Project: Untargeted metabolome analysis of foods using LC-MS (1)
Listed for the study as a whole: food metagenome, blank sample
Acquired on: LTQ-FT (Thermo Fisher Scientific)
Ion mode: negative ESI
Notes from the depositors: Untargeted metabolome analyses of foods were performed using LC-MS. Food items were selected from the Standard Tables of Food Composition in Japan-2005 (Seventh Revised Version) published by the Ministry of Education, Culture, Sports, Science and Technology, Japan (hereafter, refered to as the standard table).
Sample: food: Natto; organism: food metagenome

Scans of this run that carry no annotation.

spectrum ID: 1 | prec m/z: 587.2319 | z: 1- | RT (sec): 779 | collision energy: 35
# ProductMz, Abund
309.182, 18
335.234, 17
353.231, 58
371.133, 12
458.350, 45
500.296, 21
542.377, 23
543.339, 10
568.360, 51
569.316, 100

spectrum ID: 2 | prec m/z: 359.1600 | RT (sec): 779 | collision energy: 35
# ProductMz, Abund
145.067, 12
146.048, 7
172.964, 11
185.046, 7
243.109, 16
244.105, 25
314.384, 8
315.231, 40
340.237, 10
341.204, 100

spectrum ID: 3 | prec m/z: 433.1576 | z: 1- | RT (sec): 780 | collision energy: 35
# ProductMz, Abund
304.237, 5
353.256, 5
371.305, 5
388.224, 22
389.361, 5
397.242, 6
398.286, 5
402.277, 6
414.216, 23
415.276, 100

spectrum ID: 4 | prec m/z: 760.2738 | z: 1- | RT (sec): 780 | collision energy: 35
# ProductMz, Abund
557.310, 13
613.390, 8
614.363, 7
631.383, 13
632.371, 2
716.410, 4
725.319, 3
730.648, 3
742.321, 71
743.331, 100

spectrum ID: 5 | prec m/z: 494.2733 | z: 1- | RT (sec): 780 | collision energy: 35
# ProductMz, Abund
154.032, 100
154.996, 13
203.162, 20
211.111, 16
264.109, 34
265.112, 29
339.161, 8
450.547, 12
451.480, 11
476.344, 11

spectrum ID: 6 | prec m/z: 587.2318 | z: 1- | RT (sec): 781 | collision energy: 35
# ProductMz, Abund
309.237, 19
335.270, 15
353.285, 42
371.235, 13
458.267, 40
500.268, 23
542.335, 17
557.441, 11
568.334, 50
569.316, 100

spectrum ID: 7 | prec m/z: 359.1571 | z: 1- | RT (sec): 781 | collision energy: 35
# ProductMz, Abund
128.006, 6
145.066, 9
146.076, 5
173.125, 12
226.152, 5
243.160, 15
244.144, 27
315.276, 56
340.305, 6
341.197, 100

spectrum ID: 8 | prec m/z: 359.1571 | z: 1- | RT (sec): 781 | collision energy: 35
# ProductMz, Abund
228.136, 4
244.139, 2
245.244, 3
273.107, 5
287.318, 3
299.179, 3
317.193, 100
331.252, 16
342.209, 10
343.161, 9

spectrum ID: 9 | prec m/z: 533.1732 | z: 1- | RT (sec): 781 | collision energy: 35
# ProductMz, Abund
239.052, 4
257.084, 4
386.224, 9
404.336, 5
489.405, 2
497.325, 6
514.265, 6
515.258, 100

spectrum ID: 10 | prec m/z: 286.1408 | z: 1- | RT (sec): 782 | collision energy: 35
# ProductMz, Abund
118.049, 3
185.046, 3
198.086, 34
224.086, 3
242.098, 100
268.141, 4

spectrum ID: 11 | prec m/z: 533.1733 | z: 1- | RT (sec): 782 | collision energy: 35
# ProductMz, Abund
239.052, 4
257.107, 5
386.213, 7
404.206, 5
497.327, 6
515.181, 100

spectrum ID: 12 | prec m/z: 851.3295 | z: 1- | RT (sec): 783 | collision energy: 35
# ProductMz, Abund
489.259, 7
594.393, 15
611.360, 9
660.431, 6
746.335, 34
764.339, 22
789.394, 7
803.322, 10
821.458, 24
833.332, 100

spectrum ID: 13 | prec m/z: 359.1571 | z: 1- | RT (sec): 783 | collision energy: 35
# ProductMz, Abund
228.136, 6
244.100, 3
245.235, 2
273.129, 6
274.142, 3
287.155, 2
317.186, 100
331.269, 16
342.167, 12
343.273, 9

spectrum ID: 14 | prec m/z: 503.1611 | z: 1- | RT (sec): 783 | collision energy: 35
# ProductMz, Abund
341.038, 9
399.347, 8
455.354, 8
458.436, 8
459.292, 14
467.318, 9
472.696, 11
473.342, 19
484.296, 60
485.358, 100

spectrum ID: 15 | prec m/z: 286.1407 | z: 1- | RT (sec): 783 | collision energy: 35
# ProductMz, Abund
118.058, 3
185.076, 3
198.079, 38
224.047, 3
242.075, 100
244.167, 3
268.133, 3

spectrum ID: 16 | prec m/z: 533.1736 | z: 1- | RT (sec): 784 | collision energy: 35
# ProductMz, Abund
239.053, 4
257.158, 5
386.218, 6
404.354, 5
497.251, 6
515.233, 100

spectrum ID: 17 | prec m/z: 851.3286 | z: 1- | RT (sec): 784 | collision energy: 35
# ProductMz, Abund
489.239, 6
594.419, 14
611.306, 9
660.372, 5
746.434, 35
764.371, 25
789.445, 6
803.480, 9
821.441, 24
833.322, 100

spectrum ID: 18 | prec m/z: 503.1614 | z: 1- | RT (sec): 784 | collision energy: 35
# ProductMz, Abund
193.188, 9
290.140, 9
300.205, 8
340.967, 13
355.260, 8
459.241, 9
472.336, 11
473.360, 16
484.305, 100
485.263, 46

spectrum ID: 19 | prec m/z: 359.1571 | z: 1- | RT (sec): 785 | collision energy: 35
# ProductMz, Abund
228.044, 6
244.256, 3
260.229, 3
273.232, 4
287.268, 6
316.386, 17
317.199, 100
331.189, 29
342.182, 11
343.294, 20

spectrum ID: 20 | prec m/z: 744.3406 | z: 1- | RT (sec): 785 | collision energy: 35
# ProductMz, Abund
258.250, 32
300.285, 5
330.228, 34
383.139, 33
612.455, 4
627.385, 4
628.380, 6
708.385, 8
725.540, 29
726.475, 100

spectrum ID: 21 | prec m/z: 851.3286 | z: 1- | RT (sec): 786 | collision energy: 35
# ProductMz, Abund
489.357, 7
594.306, 16
611.335, 7
660.401, 6
746.411, 31
764.331, 21
789.400, 7
803.417, 9
821.427, 26
833.335, 100

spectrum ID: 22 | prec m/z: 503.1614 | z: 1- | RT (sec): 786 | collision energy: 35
# ProductMz, Abund
340.995, 8
441.209, 11
458.291, 6
459.317, 21
467.122, 5
472.446, 9
473.393, 13
484.345, 64
485.278, 100
486.275, 8

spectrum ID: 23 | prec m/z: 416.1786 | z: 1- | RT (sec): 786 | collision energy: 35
# ProductMz, Abund
283.229, 3
286.278, 4
300.200, 34
301.173, 100
353.286, 6
354.172, 3
372.262, 6
386.374, 4
397.253, 5
398.280, 13

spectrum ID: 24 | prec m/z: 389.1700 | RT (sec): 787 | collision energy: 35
# ProductMz, Abund
127.914, 20
199.044, 72
256.067, 7
260.158, 8
273.070, 8
327.185, 77
345.326, 100
358.273, 7
370.388, 16
371.197, 94

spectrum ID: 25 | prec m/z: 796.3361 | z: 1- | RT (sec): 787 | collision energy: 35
# ProductMz, Abund
292.309, 25
323.166, 6
341.092, 29
383.150, 100
412.794, 7
442.913, 31
485.017, 8
503.021, 26
777.633, 8
778.506, 21

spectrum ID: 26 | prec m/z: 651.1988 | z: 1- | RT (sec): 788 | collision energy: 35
# ProductMz, Abund
202.966, 3
246.972, 5
375.158, 9
503.217, 20
504.356, 6
521.228, 100
522.325, 30
606.889, 10
632.337, 8
633.357, 13

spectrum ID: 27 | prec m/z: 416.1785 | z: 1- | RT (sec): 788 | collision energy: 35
# ProductMz, Abund
242.096, 2
282.292, 2
283.280, 4
286.292, 3
300.204, 30
301.213, 100
353.256, 5
372.303, 6
397.371, 5
398.242, 11

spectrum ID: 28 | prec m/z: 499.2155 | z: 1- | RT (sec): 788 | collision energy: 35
# ProductMz, Abund
224.038, 10
238.110, 7
242.104, 55
256.143, 6
335.282, 7
353.296, 16
412.247, 6
469.301, 47
481.263, 100
482.296, 7

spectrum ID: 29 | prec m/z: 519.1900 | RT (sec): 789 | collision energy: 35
# ProductMz, Abund
244.180, 5
258.186, 14
276.135, 13
355.133, 12
373.165, 14
483.286, 5
484.203, 6
500.409, 20
501.303, 100
502.336, 27

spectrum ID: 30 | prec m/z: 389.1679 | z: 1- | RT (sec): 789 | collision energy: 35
# ProductMz, Abund
127.957, 16
145.063, 7
199.058, 57
255.972, 11
260.235, 8
327.184, 82
345.193, 100
358.267, 8
370.399, 17
371.275, 71

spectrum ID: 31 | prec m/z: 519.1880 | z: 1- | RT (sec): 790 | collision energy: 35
# ProductMz, Abund
238.034, 5
258.161, 13
276.196, 11
355.093, 11
373.235, 14
483.152, 5
484.356, 6
500.606, 13
501.288, 100
502.230, 27

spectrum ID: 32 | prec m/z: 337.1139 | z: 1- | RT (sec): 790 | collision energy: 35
# ProductMz, Abund
100.894, 12
110.934, 11
179.961, 15
190.997, 13
247.144, 89
277.086, 100
293.101, 16
294.239, 15
319.191, 66
320.273, 14

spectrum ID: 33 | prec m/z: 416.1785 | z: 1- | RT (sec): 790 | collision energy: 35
# ProductMz, Abund
282.225, 3
283.239, 4
286.242, 3
300.221, 33
301.196, 100
353.186, 5
372.232, 6
386.341, 3
397.327, 7
398.224, 13

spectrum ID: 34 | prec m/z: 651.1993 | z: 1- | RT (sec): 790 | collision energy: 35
# ProductMz, Abund
375.374, 6
393.329, 4
503.280, 15
521.240, 100
522.280, 11
535.421, 3
606.489, 6
607.385, 5
632.270, 22
633.308, 3

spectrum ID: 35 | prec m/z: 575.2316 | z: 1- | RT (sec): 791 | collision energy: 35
# ProductMz, Abund
241.997, 7
329.217, 4
521.340, 5
527.291, 14
530.273, 4
539.276, 28
544.276, 4
545.373, 9
556.529, 20
557.388, 100

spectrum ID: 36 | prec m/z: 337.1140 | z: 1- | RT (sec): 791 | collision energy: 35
# ProductMz, Abund
100.909, 16
111.033, 12
180.043, 15
191.098, 15
247.022, 100
277.152, 61
293.097, 15
294.179, 16
319.191, 59
320.310, 13

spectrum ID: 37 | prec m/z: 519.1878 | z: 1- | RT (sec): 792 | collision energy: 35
# ProductMz, Abund
238.202, 3
244.117, 4
258.140, 12
276.082, 12
355.183, 10
373.274, 17
483.209, 6
484.323, 5
501.212, 100
502.232, 28

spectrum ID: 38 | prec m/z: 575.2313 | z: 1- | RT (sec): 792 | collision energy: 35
# ProductMz, Abund
242.160, 7
329.169, 5
347.147, 4
521.234, 4
527.407, 14
538.690, 4
539.322, 26
545.396, 10
556.436, 16
557.337, 100

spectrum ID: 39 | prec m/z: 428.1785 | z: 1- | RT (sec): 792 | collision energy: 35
# ProductMz, Abund
125.963, 3
128.080, 7
146.066, 3
171.040, 3
237.146, 5
238.170, 16
281.177, 22
299.254, 100
384.262, 3
410.315, 6

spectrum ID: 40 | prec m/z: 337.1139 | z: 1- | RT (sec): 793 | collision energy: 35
# ProductMz, Abund
100.986, 16
110.974, 16
180.143, 14
191.088, 12
247.109, 100
277.178, 38
293.019, 14
294.190, 19
319.210, 68
320.208, 12

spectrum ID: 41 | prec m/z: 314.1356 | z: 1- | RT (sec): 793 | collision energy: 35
# ProductMz, Abund
101.902, 4
127.946, 58
145.974, 100
185.077, 4
224.081, 2
296.228, 3

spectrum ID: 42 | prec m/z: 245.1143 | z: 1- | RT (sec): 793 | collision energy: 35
# ProductMz, Abund
116.030, 11
127.946, 16
201.176, 12
227.085, 100

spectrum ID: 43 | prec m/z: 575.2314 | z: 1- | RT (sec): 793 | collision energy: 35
# ProductMz, Abund
242.149, 8
329.234, 4
513.347, 9
527.272, 12
530.323, 4
531.411, 4
539.344, 23
545.383, 8
556.567, 24
557.331, 100

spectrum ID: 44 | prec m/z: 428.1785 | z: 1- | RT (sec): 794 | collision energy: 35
# ProductMz, Abund
128.034, 8
171.021, 3
237.146, 5
238.158, 14
281.175, 18
299.184, 100
384.359, 4
410.307, 5

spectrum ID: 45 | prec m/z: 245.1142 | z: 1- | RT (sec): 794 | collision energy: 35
# ProductMz, Abund
116.031, 11
127.978, 15
201.101, 11
227.156, 100

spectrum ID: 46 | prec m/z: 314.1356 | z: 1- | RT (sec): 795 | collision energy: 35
# ProductMz, Abund
101.959, 3
127.938, 50
145.926, 100
185.061, 3
225.103, 4

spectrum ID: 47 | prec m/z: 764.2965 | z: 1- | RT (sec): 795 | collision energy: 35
# ProductMz, Abund
450.373, 2
489.311, 6
507.322, 19
524.370, 8
578.420, 3
617.510, 3
618.382, 9
635.361, 7
702.447, 3
746.322, 100

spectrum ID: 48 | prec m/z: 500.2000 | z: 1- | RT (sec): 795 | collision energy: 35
# ProductMz, Abund
238.141, 6
242.187, 44
353.254, 10
385.396, 11
412.434, 6
464.389, 9
469.351, 53
470.345, 16
481.325, 23
482.284, 100

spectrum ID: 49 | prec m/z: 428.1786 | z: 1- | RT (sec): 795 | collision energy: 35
# ProductMz, Abund
127.981, 9
237.072, 9
238.124, 16
281.178, 33
299.198, 100
312.362, 6
384.321, 6
386.171, 5
409.136, 3
410.222, 20

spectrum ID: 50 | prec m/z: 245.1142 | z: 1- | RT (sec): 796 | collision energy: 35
# ProductMz, Abund
115.959, 12
127.953, 16
201.161, 12
227.106, 100

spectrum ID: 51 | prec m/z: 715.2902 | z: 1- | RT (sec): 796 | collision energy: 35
# ProductMz, Abund
437.322, 42
458.263, 38
464.407, 21
481.341, 90
499.334, 16
628.385, 26
653.326, 15
685.309, 15
697.383, 100
698.433, 85

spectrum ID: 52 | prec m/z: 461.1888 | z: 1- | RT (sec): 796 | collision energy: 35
# ProductMz, Abund
227.098, 10
245.179, 10
270.164, 22
284.111, 30
296.147, 14
314.201, 46
332.128, 100
431.276, 12
442.233, 18
443.323, 83

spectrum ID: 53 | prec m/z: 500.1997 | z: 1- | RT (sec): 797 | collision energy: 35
# ProductMz, Abund
238.118, 5
242.113, 38
353.242, 15
371.313, 7
385.393, 8
464.228, 11
469.321, 28
470.426, 8
481.526, 17
482.275, 100

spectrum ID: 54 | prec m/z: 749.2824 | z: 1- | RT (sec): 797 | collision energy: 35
# ProductMz, Abund
226.162, 6
227.162, 4
244.114, 19
245.198, 22
383.204, 4
704.461, 5
705.367, 5
713.345, 8
730.343, 38
731.318, 100

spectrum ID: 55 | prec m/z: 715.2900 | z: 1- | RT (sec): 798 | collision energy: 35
# ProductMz, Abund
437.337, 46
458.362, 37
464.280, 28
481.246, 89
499.313, 15
628.361, 34
685.351, 18
696.638, 18
697.391, 100
698.346, 94

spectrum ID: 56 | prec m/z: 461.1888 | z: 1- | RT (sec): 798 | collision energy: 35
# ProductMz, Abund
227.186, 7
245.101, 9
270.238, 20
284.205, 23
296.210, 14
314.258, 37
332.144, 100
431.273, 11
442.435, 22
443.332, 81

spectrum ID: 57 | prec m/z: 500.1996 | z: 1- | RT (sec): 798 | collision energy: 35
# ProductMz, Abund
225.098, 5
238.174, 5
242.180, 36
353.221, 13
385.238, 7
464.301, 8
469.374, 14
470.408, 5
481.547, 10
482.388, 100

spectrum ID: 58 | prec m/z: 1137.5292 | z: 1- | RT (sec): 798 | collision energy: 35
# ProductMz, Abund
879.561, 28
963.412, 35
981.498, 35
990.412, 6
1008.469, 14
1077.619, 15
1095.468, 15
1102.557, 10
1119.490, 100
1120.554, 14

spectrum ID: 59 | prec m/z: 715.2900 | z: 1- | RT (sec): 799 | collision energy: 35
# ProductMz, Abund
437.287, 30
438.297, 13
458.307, 28
464.348, 19
481.252, 67
482.373, 19
628.335, 23
697.363, 82
698.343, 100
699.341, 18

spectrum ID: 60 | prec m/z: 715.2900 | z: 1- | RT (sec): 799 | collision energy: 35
# ProductMz, Abund
437.281, 39
458.319, 33
464.359, 24
481.281, 83
628.478, 27
653.420, 15
685.377, 15
696.469, 14
697.366, 100
698.382, 83
